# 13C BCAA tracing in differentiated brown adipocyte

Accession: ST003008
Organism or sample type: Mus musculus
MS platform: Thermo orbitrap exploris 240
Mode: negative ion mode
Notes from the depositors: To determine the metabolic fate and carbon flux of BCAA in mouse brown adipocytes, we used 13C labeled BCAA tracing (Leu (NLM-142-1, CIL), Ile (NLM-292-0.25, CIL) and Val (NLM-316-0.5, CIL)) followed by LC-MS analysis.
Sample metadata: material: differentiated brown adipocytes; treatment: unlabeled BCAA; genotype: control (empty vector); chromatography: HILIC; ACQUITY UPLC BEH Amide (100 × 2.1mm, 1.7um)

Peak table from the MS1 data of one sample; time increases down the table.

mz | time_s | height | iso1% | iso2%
417.872 | 55 | 1.1e5 | - | -
315.085 | 55 | 1.0e5 | - | -
197.933 | 55 | 9.7e4 | - | -
167.837 | 55 | 9.3e4 | - | -
114.020 | 55 | 8.8e4 | - | -
203.085 | 56 | 3.7e5 | - | -
363.103 | 56 | 2.3e5 | 24 | -
202.988 | 56 | 1.9e5 | - | -
71.014 | 56 | 1.9e5 | - | -
202.064 | 56 | 1.6e5 | - | -
271.992 | 56 | 1.5e5 | - | -
295.158 | 56 | 1.4e5 | - | -
184.938 | 56 | 1.2e5 | - | -
207.070 | 56 | 1.1e5 | - | -
379.077 | 56 | 8.7e4 | - | -
85.066 | 56 | 8.5e4 | - | -
308.062 | 56 | 8.2e4 | - | -
133.992 | 57 | 4.4e5 | - | -
173.072 | 57 | 2.3e5 | - | -
127.004 | 57 | 2.3e5 | - | -
185.155 | 57 | 1.8e5 | - | -
275.114 | 57 | 1.7e5 | - | -
299.011 | 57 | 1.5e5 | - | -
205.072 | 57 | 1.5e5 | - | -
295.153 | 57 | 1.3e5 | - | -
217.062 | 57 | 1.2e5 | - | -
227.093 | 57 | 1.1e5 | - | -
482.295 | 57 | 1.0e5 | - | -
202.105 | 57 | 9.0e4 | - | -
312.080 | 57 | 8.7e4 | - | -
187.014 | 58 | 1.1e6 | 9 | 31
112.955 | 58 | 6.0e5 | - | -
112.004 | 58 | 5.2e5 | - | -
230.007 | 58 | 3.9e5 | - | -
366.078 | 58 | 3.7e5 | - | -
225.044 | 58 | 3.4e5 | - | -
203.962 | 58 | 3.0e5 | - | -
307.177 | 58 | 2.9e5 | - | -
280.104 | 58 | 2.7e5 | - | -
277.018 | 58 | 2.6e5 | - | -
255.088 | 58 | 2.2e5 | - | -
205.960 | 58 | 2.1e5 | - | -
223.061 | 58 | 2.1e5 | - | -
377.218 | 58 | 1.6e5 | - | -
273.098 | 58 | 1.4e5 | - | -
293.161 | 58 | 8.0e4 | - | -
297.075 | 58 | 6.9e5 | - | -
203.074 | 58 | 6.7e5 | - | -
129.064 | 58 | 4.2e5 | - | -
85.029 | 58 | 3.6e5 | - | -
225.008 | 58 | 2.9e5 | - | -
373.081 | 58 | 2.1e5 | - | -
449.120 | 58 | 1.7e5 | - | -
344.219 | 58 | 1.6e5 | - | -
155.108 | 58 | 1.5e5 | - | -
204.924 | 58 | 1.4e5 | - | -
306.015 | 58 | 1.3e5 | - | -
268.098 | 58 | 1.3e5 | - | -
207.087 | 58 | 1.2e5 | - | -
585.191 | 58 | 1.1e5 | - | -
401.034 | 58 | 9.3e4 | - | -
169.834 | 58 | 7.9e4 | - | -
241.083 | 58 | 7.8e4 | - | -
202.072 | 59 | 9.6e5 | - | -
101.061 | 59 | 8.8e5 | - | -
433.145 | 59 | 6.2e5 | 15 | -
202.071 | 59 | 5.1e5 | - | -
334.902 | 59 | 3.5e5 | - | -
332.905 | 59 | 2.8e5 | - | -
113.991 | 59 | 2.3e5 | - | -
339.059 | 59 | 2.2e5 | - | -
95.952 | 59 | 2.0e5 | - | -
336.899 | 59 | 1.9e5 | - | -
217.108 | 59 | 1.4e5 | - | -
299.259 | 59 | 1.4e5 | - | -
275.021 | 59 | 1.2e5 | - | -
457.303 | 59 | 9.8e4 | - | -
249.098 | 59 | 9.4e4 | - | -
191.952 | 60 | 9.7e5 | - | -
239.127 | 60 | 1.5e5 | - | -
305.124 | 60 | 1.5e5 | - | -
253.111 | 60 | 1.3e5 | - | -
495.039 | 60 | 1.2e5 | - | -
292.015 | 60 | 1.0e5 | - | -
112.052 | 60 | 9.7e4 | - | -
287.045 | 60 | 9.4e4 | - | -
92.928 | 60 | 8.9e4 | - | -
509.015 | 60 | 8.8e4 | - | -
493.042 | 61 | 2.5e5 | - | -
425.974 | 61 | 1.3e5 | - | -
422.078 | 61 | 8.9e4 | - | -
166.062 | 61 | 7.8e4 | - | -
356.970 | 62 | 3.4e5 | - | -
358.967 | 62 | 2.3e5 | - | -
344.990 | 62 | 1.9e5 | - | -
116.035 | 62 | 1.5e5 | - | -
83.025 | 62 | 1.4e5 | - | -
184.029 | 62 | 9.0e4 | - | -
398.955 | 62 | 8.8e4 | - | -
182.989 | 63 | 2.6e5 | - | -
554.935 | 63 | 1.8e5 | - | -
97.041 | 63 | 9.3e4 | - | -
483.971 | 63 | 8.4e4 | - | -
146.025 | 64 | 2.8e5 | - | -
224.910 | 64 | 1.8e5 | - | -
222.913 | 64 | 1.8e5 | - | -
179.038 | 64 | 1.7e5 | - | -
111.020 | 64 | 8.4e4 | - | -
202.119 | 64 | 7.9e4 | - | -
129.020 | 65 | 8.4e5 | - | -
188.945 | 65 | 7.9e5 | - | -
148.040 | 65 | 6.1e5 | - | -
188.944 | 65 | 3.6e5 | - | -
253.145 | 65 | 2.6e5 | - | -
202.067 | 65 | 2.3e5 | - | -
271.958 | 65 | 2.1e5 | - | -
288.926 | 65 | 1.4e5 | - | -
201.007 | 65 | 1.2e5 | - | -
135.921 | 65 | 9.7e4 | - | -
345.101 | 65 | 9.4e4 | - | -
321.989 | 65 | 9.2e4 | - | -
351.033 | 65 | 8.0e4 | - | -
145.965 | 65 | 7.2e5 | - | -
88.004 | 65 | 4.4e5 | - | -
106.041 | 65 | 3.7e5 | - | -
190.940 | 65 | 3.2e5 | - | -
447.079 | 65 | 1.2e5 | - | -
377.908 | 65 | 1.1e5 | - | -
289.980 | 65 | 9.8e4 | - | -
191.010 | 65 | 9.0e4 | - | -
199.134 | 65 | 8.5e4 | - | -
556.932 | 65 | 8.4e4 | - | -
188.959 | 66 | 1.0e6 | 11 | 13
203.074 | 66 | 9.2e5 | - | -
188.962 | 66 | 3.2e5 | - | -
614.831 | 66 | 2.8e5 | - | -
612.833 | 66 | 1.3e5 | - | -
138.971 | 66 | 1.3e5 | - | -
358.906 | 66 | 1.1e5 | - | -
296.000 | 66 | 9.9e4 | - | -
454.000 | 66 | 9.9e4 | - | -
291.978 | 66 | 9.5e4 | - | -
360.903 | 66 | 8.8e4 | - | -
154.037 | 66 | 8.8e4 | - | -
438.026 | 67 | 5.8e5 | 27 | -
192.953 | 67 | 4.2e5 | - | -
328.984 | 67 | 3.6e5 | - | -
195.008 | 67 | 3.5e5 | - | -
384.901 | 67 | 3.4e5 | - | -
250.904 | 67 | 2.9e5 | - | -
79.957 | 67 | 2.8e5 | - | -
188.964 | 67 | 2.7e5 | - | -
202.065 | 67 | 2.4e5 | - | -
202.094 | 67 | 2.2e5 | - | -
262.884 | 67 | 2.1e5 | - | -
216.985 | 67 | 2.0e5 | - | -
277.018 | 67 | 2.0e5 | - | -
113.991 | 67 | 1.8e5 | - | -
149.025 | 67 | 1.8e5 | - | -
485.870 | 67 | 1.3e5 | - | -
180.934 | 67 | 1.2e5 | - | -
309.953 | 67 | 1.1e5 | - | -
630.805 | 67 | 1.1e5 | - | -
333.885 | 67 | 1.0e5 | - | -
489.864 | 67 | 8.8e4 | - | -
120.020 | 67 | 8.7e4 | - | -
118.993 | 67 | 8.4e4 | - | -
425.929 | 67 | 8.1e4 | - | -
190.943 | 68 | 8.5e5 | - | -
418.863 | 68 | 6.9e5 | 16 | 53
406.883 | 68 | 5.6e5 | 22 | -
416.866 | 68 | 4.8e5 | - | -
78.919 | 68 | 3.9e5 | - | -
291.900 | 68 | 3.0e5 | - | -
564.990 | 68 | 2.3e5 | - | -
474.098 | 68 | 2.3e5 | - | -
286.929 | 68 | 2.0e5 | - | -
482.176 | 68 | 1.1e5 | - | -
149.987 | 68 | 1.0e5 | - | -
335.172 | 68 | 9.9e4 | - | -
201.059 | 68 | 9.4e4 | - | -
369.014 | 68 | 9.3e4 | - | -
424.075 | 68 | 8.9e4 | - | -
523.004 | 68 | 8.5e4 | - | -
275.926 | 69 | 1.2e6 | 9 | -
115.040 | 69 | 1.1e6 | - | -
190.944 | 69 | 9.5e5 | - | -
246.910 | 69 | 8.9e5 | 9 | 105
365.020 | 69 | 6.0e5 | 21 | 65
334.917 | 69 | 2.8e5 | - | -
411.007 | 69 | 2.3e5 | - | -
487.867 | 69 | 2.2e5 | - | -
264.881 | 69 | 2.1e5 | - | -
460.848 | 69 | 1.5e5 | - | -
202.977 | 69 | 1.4e5 | - | -
323.010 | 69 | 1.3e5 | - | -
201.026 | 69 | 1.1e5 | - | -
148.970 | 69 | 8.9e4 | - | -
119.994 | 69 | 8.8e4 | - | -
499.014 | 69 | 8.6e4 | - | -
